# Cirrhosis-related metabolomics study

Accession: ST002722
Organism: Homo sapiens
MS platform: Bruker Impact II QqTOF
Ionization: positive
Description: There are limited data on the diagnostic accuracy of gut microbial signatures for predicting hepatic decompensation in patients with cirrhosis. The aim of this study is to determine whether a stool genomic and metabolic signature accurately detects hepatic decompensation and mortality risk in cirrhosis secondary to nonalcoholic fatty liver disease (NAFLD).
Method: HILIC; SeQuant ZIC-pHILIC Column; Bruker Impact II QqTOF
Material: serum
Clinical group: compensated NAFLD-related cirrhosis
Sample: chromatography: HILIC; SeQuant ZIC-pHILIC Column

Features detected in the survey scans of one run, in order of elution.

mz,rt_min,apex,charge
836.390,5.49,1.6e3,-
874.418,5.49,1.6e3,-
879.622,5.49,1.6e3,-
733.854,5.49,1.6e3,-
923.649,5.49,1.5e3,-
868.417,5.49,1.5e3,-
770.045,5.49,1.5e3,3
862.410,5.49,1.5e3,-
882.620,5.49,1.5e3,-
833.393,5.49,1.5e3,-
798.364,5.49,1.5e3,-
871.412,5.49,1.5e3,-
821.781,5.49,1.5e3,-
746.032,5.49,1.4e3,2
841.994,5.49,1.4e3,-
818.378,5.49,1.4e3,-
758.202,5.49,1.4e3,-
818.773,5.49,1.4e3,-
782.881,5.49,1.4e3,-
821.178,5.49,1.4e3,-
897.630,5.49,1.4e3,-
702.001,5.49,1.4e3,2
867.611,5.49,1.4e3,-
826.986,5.49,1.4e3,-
841.400,5.49,1.4e3,-
868.012,5.49,1.4e3,-
780.383,5.49,1.4e3,-
870.613,5.49,1.3e3,1
835.790,5.49,1.3e3,-
871.012,5.49,1.3e3,-
801.364,5.49,1.3e3,-
812.771,5.49,1.3e3,-
824.182,5.49,1.3e3,-
731.352,5.49,1.3e3,-
847.996,5.49,1.3e3,-
811.577,5.49,1.3e3,3
753.366,5.49,1.3e3,-
782.386,5.49,1.3e3,3
807.171,5.49,1.3e3,-
728.687,5.49,1.3e3,3
883.016,5.49,1.3e3,-
736.188,5.49,1.3e3,3
891.431,5.49,1.3e3,-
850.400,5.49,1.3e3,-
815.773,5.49,1.2e3,-
797.230,5.49,1.2e3,3
756.531,5.49,1.2e3,-
729.184,5.49,1.2e3,-
780.218,5.49,1.2e3,3
856.204,5.49,1.2e3,-
932.651,5.49,1.2e3,-
824.778,5.49,1.2e3,-
879.820,5.49,1.2e3,-
865.807,5.49,1.2e3,-
707.004,5.49,1.1e3,3
784.727,5.49,1.1e3,3
952.669,5.49,1.1e3,-
876.819,5.49,1.1e3,-
790.558,5.49,1.1e3,-
867.815,5.49,1.1e3,-
719.677,5.49,1.1e3,-
853.998,5.49,1.1e3,-
862.009,5.49,1.1e3,-
799.728,5.49,1.1e3,-
908.639,5.49,1.1e3,-
888.425,5.49,1.1e3,-
766.143,5.49,1.1e3,-
736.693,5.49,1.1e3,-
777.349,5.49,1.0e3,-
829.788,5.49,1.0e3,-
760.592,5.54,2.6e3,-
833.585,5.54,2.3e3,-
786.607,5.54,2.3e3,-
799.565,5.54,2.1e3,-
844.796,5.54,2.0e3,-
859.606,5.54,2.0e3,1
786.555,5.54,1.9e3,1
830.384,5.54,1.7e3,-
885.819,5.54,1.7e3,-
816.573,5.54,1.6e3,-
741.032,5.54,1.6e3,-
844.996,5.54,1.6e3,-
874.614,5.54,1.6e3,-
777.718,5.54,1.6e3,-
755.699,5.54,1.6e3,3
874.017,5.54,1.6e3,-
731.187,5.54,1.5e3,-
877.615,5.54,1.4e3,-
736.024,5.54,1.4e3,-
870.817,5.54,1.3e3,-
848.592,5.54,1.3e3,-
839.190,5.54,1.3e3,-
862.210,5.54,1.3e3,-
926.654,5.54,1.2e3,-
920.650,5.54,1.2e3,-
746.356,5.54,1.1e3,-
770.874,5.54,1.1e3,-
842.188,5.54,1.1e3,-
774.882,5.54,1.0e3,3
570.361,5.63,2.2e3,-
